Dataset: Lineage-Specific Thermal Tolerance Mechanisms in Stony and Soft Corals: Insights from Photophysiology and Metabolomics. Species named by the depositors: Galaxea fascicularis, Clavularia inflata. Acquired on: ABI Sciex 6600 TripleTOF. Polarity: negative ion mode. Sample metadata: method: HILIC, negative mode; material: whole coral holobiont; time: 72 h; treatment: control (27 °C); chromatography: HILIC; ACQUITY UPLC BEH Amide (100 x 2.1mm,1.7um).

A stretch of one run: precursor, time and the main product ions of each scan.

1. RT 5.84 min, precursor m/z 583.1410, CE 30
225.0182 (4)
259.1881 (4)
317.0554 (100)
339.0238 (15)
583.1342 (7)

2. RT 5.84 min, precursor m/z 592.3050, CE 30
548.1406 (100)

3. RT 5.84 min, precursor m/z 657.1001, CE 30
317.0543 (93)
613.2922 (17)
613.3302 (17)
613.3820 (9)
639.3347 (14)
639.3685 (12)
657.1023 (100)

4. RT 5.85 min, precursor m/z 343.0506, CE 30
61.9902 (35)
80.9638 (20)
152.9911 (69)
222.0346 (33)
266.0224 (100)

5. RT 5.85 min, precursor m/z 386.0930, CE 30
61.7987 (5)
61.9889 (100)
342.0633 (5)

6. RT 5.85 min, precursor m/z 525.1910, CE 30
421.1907 (14)
495.1861 (54)
500.2264 (16)
525.1959 (100)

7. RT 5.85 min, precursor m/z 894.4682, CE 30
894.4291 (59)
894.4634 (100)
894.4954 (63)

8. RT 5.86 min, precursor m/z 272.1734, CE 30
186.1634 (100)

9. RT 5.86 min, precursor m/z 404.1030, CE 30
61.9885 (100)

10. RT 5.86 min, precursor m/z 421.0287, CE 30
128.0374 (55)
141.0147 (38)
164.9884 (41)
225.0159 (48)
241.0020 (100)
321.0480 (29)
339.0347 (89)

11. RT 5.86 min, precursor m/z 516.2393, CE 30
272.1304 (56)
472.2895 (39)
486.2210 (80)
486.2422 (100)

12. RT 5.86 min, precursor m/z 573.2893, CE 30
300.1516 (13)
529.2549 (26)
529.2694 (17)
555.2924 (94)
573.2834 (100)

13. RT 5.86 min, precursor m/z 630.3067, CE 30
542.3289 (62)
586.3276 (13)
586.3530 (51)
612.2944 (79)
630.3049 (100)

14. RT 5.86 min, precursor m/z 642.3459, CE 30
314.1905 (1)
429.2166 (1)
527.3174 (4)
598.3271 (1)
624.3376 (6)
642.3488 (100)

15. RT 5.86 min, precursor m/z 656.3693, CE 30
451.2388 (30)
638.3436 (49)
638.3636 (90)
642.3428 (36)
656.3596 (100)

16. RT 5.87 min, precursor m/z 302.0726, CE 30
61.9891 (100)
267.1040 (6)

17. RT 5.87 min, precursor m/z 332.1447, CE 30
156.0631 (41)
158.0489 (100)
181.0965 (40)
267.1002 (65)

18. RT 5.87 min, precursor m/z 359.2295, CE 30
59.0150 (16)
143.1190 (26)
145.1002 (100)
169.0957 (28)
271.2095 (62)

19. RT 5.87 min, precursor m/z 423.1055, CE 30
423.1891 (100)

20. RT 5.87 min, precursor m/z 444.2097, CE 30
145.1043 (24)
211.0421 (29)
214.1548 (49)
368.1920 (51)
400.2399 (40)
400.2638 (100)

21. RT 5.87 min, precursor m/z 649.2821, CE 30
649.1849 (100)
649.2493 (17)
649.2825 (17)
649.2934 (38)
649.3249 (29)
649.3522 (67)

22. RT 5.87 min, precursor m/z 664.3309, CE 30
141.0182 (2)
522.8824 (6)
578.2822 (6)
664.3295 (100)

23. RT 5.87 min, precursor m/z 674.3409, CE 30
630.3168 (24)
665.3490 (25)
674.3445 (100)

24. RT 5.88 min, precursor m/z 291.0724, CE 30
87.0141 (100)

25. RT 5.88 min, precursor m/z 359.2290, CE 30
59.0139 (19)
73.0423 (21)
145.0970 (100)
214.1835 (27)
225.0034 (18)
271.2193 (41)

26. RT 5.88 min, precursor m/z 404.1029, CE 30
61.9883 (100)

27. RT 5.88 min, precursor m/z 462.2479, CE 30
138.0362 (77)
164.0705 (42)
417.1871 (100)

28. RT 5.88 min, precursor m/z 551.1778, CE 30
113.0169 (37)
209.0613 (100)
209.0749 (38)

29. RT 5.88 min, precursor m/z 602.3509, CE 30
572.3336 (7)
572.3548 (7)
584.3317 (7)
602.3500 (100)

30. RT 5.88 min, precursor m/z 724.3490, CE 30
664.3099 (20)
664.3346 (100)
664.3603 (24)

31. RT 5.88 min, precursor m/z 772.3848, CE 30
141.0132 (6)
728.4263 (18)
754.3958 (11)
772.3859 (100)

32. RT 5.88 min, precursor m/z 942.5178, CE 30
816.8152 (17)
898.7866 (9)
898.8118 (9)
942.5211 (100)

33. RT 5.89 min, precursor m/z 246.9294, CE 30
59.0148 (100)
100.9727 (8)
122.9576 (2)
141.0181 (5)
166.9473 (7)
206.9402 (4)

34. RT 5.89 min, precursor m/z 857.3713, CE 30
141.0197 (7)
857.3640 (100)

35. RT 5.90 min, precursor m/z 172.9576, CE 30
136.9391 (100)
154.9492 (11)

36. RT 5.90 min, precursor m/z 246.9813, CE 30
59.0139 (100)
166.9452 (3)
206.9395 (2)

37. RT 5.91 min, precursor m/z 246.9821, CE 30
59.0150 (100)
141.0181 (4)

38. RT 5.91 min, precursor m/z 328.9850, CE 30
59.0142 (57)
141.0164 (100)
164.9800 (4)
246.9822 (4)

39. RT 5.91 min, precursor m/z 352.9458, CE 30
188.9395 (100)
270.9421 (3)

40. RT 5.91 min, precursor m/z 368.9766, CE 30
59.0139 (23)
99.0056 (3)
141.0155 (12)
186.9564 (4)
188.9386 (5)
204.9697 (100)
246.9799 (4)

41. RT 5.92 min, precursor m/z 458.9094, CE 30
188.9376 (3)
294.9063 (100)
376.9071 (15)

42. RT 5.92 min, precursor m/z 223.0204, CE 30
59.0147 (100)

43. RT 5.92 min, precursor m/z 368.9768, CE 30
59.0142 (23)
99.0050 (5)
141.0176 (11)
186.9562 (4)
188.9410 (3)
204.9712 (100)
246.9809 (8)

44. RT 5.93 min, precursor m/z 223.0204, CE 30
59.0154 (100)

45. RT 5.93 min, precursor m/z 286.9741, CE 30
59.0146 (100)
99.0055 (8)
122.9707 (2)
141.0174 (5)
186.9657 (3)
204.9724 (7)

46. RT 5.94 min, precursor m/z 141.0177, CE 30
59.0156 (100)

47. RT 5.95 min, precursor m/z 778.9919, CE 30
141.0171 (5)
286.9639 (3)
328.9795 (5)
368.9769 (17)
410.9815 (56)
450.9765 (38)
492.9659 (4)
492.9880 (16)
532.9831 (100)
533.0256 (2)
574.9901 (16)
614.9857 (63)
678.9675 (6)
696.9945 (19)

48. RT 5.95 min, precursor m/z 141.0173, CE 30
59.0157 (100)

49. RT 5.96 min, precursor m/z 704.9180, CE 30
141.0165 (9)
294.9146 (2)
376.9017 (3)
376.9195 (2)
458.9118 (51)
540.9163 (100)
622.9185 (10)

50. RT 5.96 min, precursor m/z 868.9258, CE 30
59.0135 (2)
141.0163 (10)
540.9182 (14)
622.9142 (40)
704.9178 (100)
786.9320 (46)
868.9232 (4)

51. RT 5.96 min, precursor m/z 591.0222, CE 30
59.0152 (3)
141.0173 (100)
223.0200 (35)
263.0119 (23)
305.0226 (23)
328.9828 (7)
343.9999 (3)
345.0140 (19)
387.0249 (4)
410.9860 (3)
